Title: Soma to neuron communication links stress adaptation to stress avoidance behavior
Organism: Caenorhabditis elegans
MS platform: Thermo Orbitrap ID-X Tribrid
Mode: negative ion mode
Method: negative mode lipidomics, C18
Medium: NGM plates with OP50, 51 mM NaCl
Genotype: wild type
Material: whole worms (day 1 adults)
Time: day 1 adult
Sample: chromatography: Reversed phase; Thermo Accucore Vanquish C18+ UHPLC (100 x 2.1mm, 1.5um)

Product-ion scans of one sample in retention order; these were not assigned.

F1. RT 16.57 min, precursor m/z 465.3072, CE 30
{"mz_values": [396.5780, 196.4332, 122.7288, 115.2249, 89.3952, 61.2198, 59.0138, 57.7798], "intensity_values": [210, 217, 205, 208, 192, 203, 999, 192]}

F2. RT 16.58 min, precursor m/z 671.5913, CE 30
{"mz_values": [612.5781, 611.5759, 610.5702, 609.5647, 593.5638, 381.3562, 380.3541, 369.3569, 368.3518, 253.2179], "intensity_values": [47, 999, 162, 57, 32, 64, 47, 80, 77, 47]}

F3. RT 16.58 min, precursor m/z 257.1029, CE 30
{"mz_values": [257.2409, 257.1401, 257.1046, 256.2371], "intensity_values": [260, 241, 316, 999]}

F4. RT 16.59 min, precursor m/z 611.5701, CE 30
{"mz_values": [611.5740, 593.5671, 563.5515, 381.3588, 369.3553, 368.3487, 296.3046, 255.2540, 253.2177, 67.9529], "intensity_values": [999, 60, 70, 69, 76, 83, 43, 38, 48, 47]}

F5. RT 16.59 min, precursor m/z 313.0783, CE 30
{"mz_values": [297.0485, 91.0219, 87.0087, 59.0138], "intensity_values": [78, 999, 56, 163]}

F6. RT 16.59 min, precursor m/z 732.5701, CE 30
{"mz_values": [732.5682, 467.3233, 285.2621, 284.2583, 283.2560, 282.2522, 281.2490, 269.2481, 123.0126, 121.0299], "intensity_values": [265, 87, 95, 455, 991, 999, 452, 164, 111, 105]}

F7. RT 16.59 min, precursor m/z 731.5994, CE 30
{"mz_values": [467.3232, 466.3212, 465.3188, 448.3107, 447.3083, 284.2578, 283.2550, 282.2520, 281.2487, 121.0294], "intensity_values": [65, 87, 55, 40, 33, 219, 690, 999, 586, 50]}

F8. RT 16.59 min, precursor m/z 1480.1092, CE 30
{"mz_values": [1480.1116, 729.5621, 728.5574, 464.3142, 446.3069, 282.2533, 281.2487], "intensity_values": [61, 34, 318, 83, 44, 55, 999]}

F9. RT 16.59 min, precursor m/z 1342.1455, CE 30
{"mz_values": [731.5705, 730.5651, 729.5607, 728.5634, 465.3212, 464.3156, 283.2557, 282.2517, 281.2861, 281.2490], "intensity_values": [149, 237, 219, 139, 70, 61, 274, 846, 84, 999]}

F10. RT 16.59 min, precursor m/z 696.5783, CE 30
{"mz_values": [194.6243, 89.0246, 88.0038, 87.0085], "intensity_values": [86, 240, 999, 501]}

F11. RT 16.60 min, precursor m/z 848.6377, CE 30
{"mz_values": [775.6005, 774.6051, 325.3115, 315.0940, 297.2810, 269.2489, 241.2169, 239.0932, 175.1172, 168.0434], "intensity_values": [126, 562, 203, 107, 934, 999, 140, 147, 107, 157]}

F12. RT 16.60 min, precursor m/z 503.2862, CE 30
{"mz_values": [452.3887, 431.6862, 189.7982, 59.0139], "intensity_values": [410, 386, 387, 999]}

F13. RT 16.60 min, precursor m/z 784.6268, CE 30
{"mz_values": [735.4439, 309.2812, 307.2647, 297.2858, 295.2649, 281.2503, 180.9690, 175.0611, 174.0505, 173.0455], "intensity_values": [252, 262, 485, 240, 634, 239, 221, 431, 285, 999]}

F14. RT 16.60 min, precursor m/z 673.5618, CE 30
{"mz_values": [529.2350, 166.7990, 86.2646, 83.1929, 73.2646], "intensity_values": [999, 925, 990, 880, 946]}

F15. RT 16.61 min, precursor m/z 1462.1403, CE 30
{"mz_values": [731.5759, 730.5646, 729.5623, 728.5707, 466.3186, 465.3197, 464.3142, 283.2553, 282.2522, 281.2486], "intensity_values": [131, 269, 173, 78, 53, 52, 67, 297, 809, 999]}

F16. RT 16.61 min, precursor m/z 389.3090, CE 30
{"mz_values": [337.0903, 62.0560, 59.9574, 59.0138], "intensity_values": [39, 42, 39, 999]}

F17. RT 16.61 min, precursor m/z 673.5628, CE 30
{"mz_values": [411.8399, 187.4689, 148.4041, 124.9156, 118.6722, 95.9083], "intensity_values": [979, 979, 905, 999, 963, 984]}

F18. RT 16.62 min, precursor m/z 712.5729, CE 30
{"mz_values": [646.0862, 246.8687, 103.0405, 103.0034], "intensity_values": [208, 207, 409, 999]}

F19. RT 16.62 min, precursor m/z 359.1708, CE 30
{"mz_values": [236.1823, 109.0737, 97.0660, 59.0138], "intensity_values": [175, 169, 197, 999]}

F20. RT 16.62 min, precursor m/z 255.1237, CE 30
{"mz_values": [87.0089], "intensity_values": [999]}

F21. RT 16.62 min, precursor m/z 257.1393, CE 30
{"mz_values": [257.1389, 57.0347], "intensity_values": [999, 465]}

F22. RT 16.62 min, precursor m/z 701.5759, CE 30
{"mz_values": [642.5916, 641.5923, 640.5916, 411.3684, 410.3637, 399.3687, 398.3650, 356.3241, 355.3213, 255.2330], "intensity_values": [61, 999, 90, 45, 44, 63, 46, 72, 86, 211]}

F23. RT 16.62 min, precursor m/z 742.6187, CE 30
{"mz_values": [480.3477, 478.3298, 293.2502, 282.2515, 281.2486, 281.2095, 280.2381, 279.2329, 267.2328, 133.0511], "intensity_values": [93, 73, 114, 55, 999, 48, 61, 920, 62, 61]}

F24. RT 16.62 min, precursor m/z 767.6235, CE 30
{"mz_values": [479.3352, 478.3294, 460.3209, 307.2641, 306.2519, 305.2487, 159.0671, 158.9755, 157.0512, 100.9336], "intensity_values": [92, 132, 74, 833, 778, 999, 51, 410, 59, 527]}

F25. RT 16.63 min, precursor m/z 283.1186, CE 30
{"mz_values": [224.2544], "intensity_values": [999]}

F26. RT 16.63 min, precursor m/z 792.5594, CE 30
{"mz_values": [756.1949, 729.5616, 494.1618, 282.2529, 281.2491, 268.8159], "intensity_values": [268, 408, 244, 999, 668, 236]}

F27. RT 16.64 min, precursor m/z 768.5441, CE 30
{"mz_values": [478.3316, 460.3235, 308.2678, 307.2643, 306.2521, 305.2493, 159.0665, 158.9754, 100.9335, 97.0663], "intensity_values": [87, 46, 51, 999, 77, 136, 41, 361, 440, 40]}

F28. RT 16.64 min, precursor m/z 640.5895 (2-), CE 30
{"mz_values": [640.5884, 622.5765, 410.3639, 398.3637, 355.3215, 354.3374, 309.3162, 270.2438, 253.2171, 241.2169], "intensity_values": [999, 19, 94, 107, 167, 37, 38, 17, 37, 26]}

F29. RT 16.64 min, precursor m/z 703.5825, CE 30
{"mz_values": [644.5941, 643.6030, 496.3684, 269.2491, 257.2416, 256.2359, 255.2331, 241.2179, 94.9813], "intensity_values": [231, 142, 113, 671, 117, 136, 999, 531, 123]}

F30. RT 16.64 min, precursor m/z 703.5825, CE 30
{"mz_values": [644.5918, 643.5984, 642.6010, 641.5866, 357.3280, 356.3284, 269.2490, 256.2370, 255.2334, 241.2175], "intensity_values": [78, 999, 184, 83, 100, 80, 149, 352, 587, 172]}

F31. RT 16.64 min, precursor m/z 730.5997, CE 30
{"mz_values": [466.3210, 465.3177, 464.3149, 448.3116, 447.3086, 283.2550, 282.2520, 281.2487, 140.0118, 121.0294], "intensity_values": [82, 84, 35, 31, 38, 439, 999, 835, 32, 22]}

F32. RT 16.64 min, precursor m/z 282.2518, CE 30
{"mz_values": [282.2518, 163.1664, 99.9208, 99.0455, 66.8982, 57.0306], "intensity_values": [999, 69, 72, 71, 74, 65]}

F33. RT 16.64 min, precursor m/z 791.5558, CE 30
{"mz_values": [728.5558, 466.7434, 464.3181, 313.9085, 281.2488, 148.9529, 144.0577, 140.0121, 129.8708], "intensity_values": [152, 65, 75, 59, 999, 272, 60, 150, 61]}

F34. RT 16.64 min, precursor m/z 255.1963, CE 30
{"mz_values": [255.2594, 255.2326, 255.1975, 255.1255], "intensity_values": [16, 999, 91, 9]}

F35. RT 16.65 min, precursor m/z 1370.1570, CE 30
{"mz_values": [729.5614, 728.5598, 464.3142, 446.3040, 282.2521, 281.2486], "intensity_values": [59, 381, 90, 33, 55, 999]}

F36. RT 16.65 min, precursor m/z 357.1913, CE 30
{"mz_values": [357.1924, 221.1497, 188.7921, 87.0087, 59.0139], "intensity_values": [396, 250, 303, 547, 999]}

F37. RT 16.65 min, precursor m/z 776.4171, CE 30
{"mz_values": [422.8665, 390.8390, 213.0781, 179.9147], "intensity_values": [919, 999, 868, 916]}

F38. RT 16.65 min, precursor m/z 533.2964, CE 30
{"mz_values": [159.8212, 99.0466, 67.9497, 59.0138], "intensity_values": [633, 634, 598, 999]}

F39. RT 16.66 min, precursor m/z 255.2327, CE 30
{"mz_values": [255.2327, 87.0086], "intensity_values": [999, 6]}

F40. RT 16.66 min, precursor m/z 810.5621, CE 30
{"mz_values": [729.5641, 728.5602, 464.3156, 446.3056, 282.2520, 281.2488], "intensity_values": [29, 229, 89, 33, 49, 999]}

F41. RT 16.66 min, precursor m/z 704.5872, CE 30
{"mz_values": [644.5979, 553.2944, 452.3114, 340.1339, 327.2314, 269.2490, 256.2372, 255.2335, 241.2184], "intensity_values": [999, 238, 244, 228, 213, 879, 294, 901, 806]}

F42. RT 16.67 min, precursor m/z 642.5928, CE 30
{"mz_values": [642.5953, 412.3713, 411.3668, 400.3696, 399.3670, 398.3633, 357.3277, 356.3246, 355.3224, 310.3199], "intensity_values": [999, 57, 75, 75, 103, 39, 97, 145, 71, 60]}

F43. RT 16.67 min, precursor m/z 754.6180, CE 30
{"mz_values": [281.2481, 145.0513, 112.9855], "intensity_values": [106, 36, 999]}

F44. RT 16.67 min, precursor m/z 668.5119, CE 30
{"mz_values": [609.5651, 608.5629, 590.5516, 560.5418, 380.3532, 366.3399, 309.3158], "intensity_values": [91, 999, 34, 58, 47, 25, 24]}

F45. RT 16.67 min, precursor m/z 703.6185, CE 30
{"mz_values": [644.5988, 643.5986, 642.5967, 641.5863, 400.3696, 399.3682, 357.3300, 356.3271, 256.2378, 255.2328], "intensity_values": [67, 999, 262, 125, 49, 45, 73, 53, 54, 146]}

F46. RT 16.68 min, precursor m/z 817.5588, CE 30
{"mz_values": [817.5672, 757.5433, 284.2678, 283.2643, 283.2240, 281.2489, 195.0074, 175.0617, 173.0461, 152.9964], "intensity_values": [113, 59, 42, 999, 40, 323, 32, 54, 46, 81]}

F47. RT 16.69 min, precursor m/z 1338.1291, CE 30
{"mz_values": [427.0508, 313.6152, 281.2512, 210.7355], "intensity_values": [344, 341, 999, 420]}

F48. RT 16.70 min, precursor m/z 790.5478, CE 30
{"mz_values": [560.8870, 383.2066, 281.2486, 203.1565, 148.9525, 141.9530], "intensity_values": [35, 35, 36, 37, 999, 30]}

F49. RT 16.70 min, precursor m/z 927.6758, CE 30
{"mz_values": [772.6462, 771.6392, 640.5871, 168.0437, 141.0169, 112.0781], "intensity_values": [42, 305, 23, 25, 999, 21]}

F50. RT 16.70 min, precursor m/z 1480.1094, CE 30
{"mz_values": [1187.1180, 745.7401, 282.2530, 281.2477, 269.7184], "intensity_values": [195, 205, 365, 999, 191]}

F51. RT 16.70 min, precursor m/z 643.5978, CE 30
{"mz_values": [643.5992, 412.3708, 411.3683, 401.3733, 400.3714, 399.3692, 358.3330, 357.3287, 356.3287, 310.3197], "intensity_values": [999, 73, 45, 43, 82, 55, 65, 103, 71, 62]}

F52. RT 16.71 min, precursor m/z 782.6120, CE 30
{"mz_values": [640.5870, 511.6790, 497.4753, 309.2719, 308.2696, 307.2637, 210.7603, 160.1393, 141.0169], "intensity_values": [175, 36, 29, 30, 59, 39, 29, 28, 999]}

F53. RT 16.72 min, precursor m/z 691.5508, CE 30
{"mz_values": [408.4102, 351.8921], "intensity_values": [999, 817]}

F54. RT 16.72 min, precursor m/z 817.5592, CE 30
{"mz_values": [284.2684, 283.2652, 281.2498, 255.2345], "intensity_values": [877, 999, 830, 400]}

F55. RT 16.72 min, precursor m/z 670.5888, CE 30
{"mz_values": [611.5787, 434.2976, 277.7621, 152.4688, 151.6586, 103.5557, 81.8213, 75.7203], "intensity_values": [816, 999, 783, 746, 806, 736, 751, 746]}

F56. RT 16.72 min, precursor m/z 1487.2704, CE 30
{"mz_values": [772.6383, 771.6366, 711.8638, 640.5909, 591.9655, 295.2644, 282.2526, 281.2490, 264.8143], "intensity_values": [129, 999, 87, 207, 82, 124, 128, 689, 65]}

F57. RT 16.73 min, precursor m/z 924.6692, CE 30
{"mz_values": [640.5873, 339.3279, 303.2319, 191.8958, 151.0215, 101.0860], "intensity_values": [999, 322, 807, 100, 100, 101]}

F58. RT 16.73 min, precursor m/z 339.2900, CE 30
{"mz_values": [526.0165, 339.3289, 339.2898], "intensity_values": [91, 104, 999]}

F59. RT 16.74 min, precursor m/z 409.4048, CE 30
{"mz_values": [409.4049, 291.7159, 233.7610], "intensity_values": [999, 128, 132]}

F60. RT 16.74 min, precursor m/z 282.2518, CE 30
{"mz_values": [282.2518, 247.2598, 201.0266, 152.9280, 83.0503], "intensity_values": [999, 63, 65, 57, 65]}
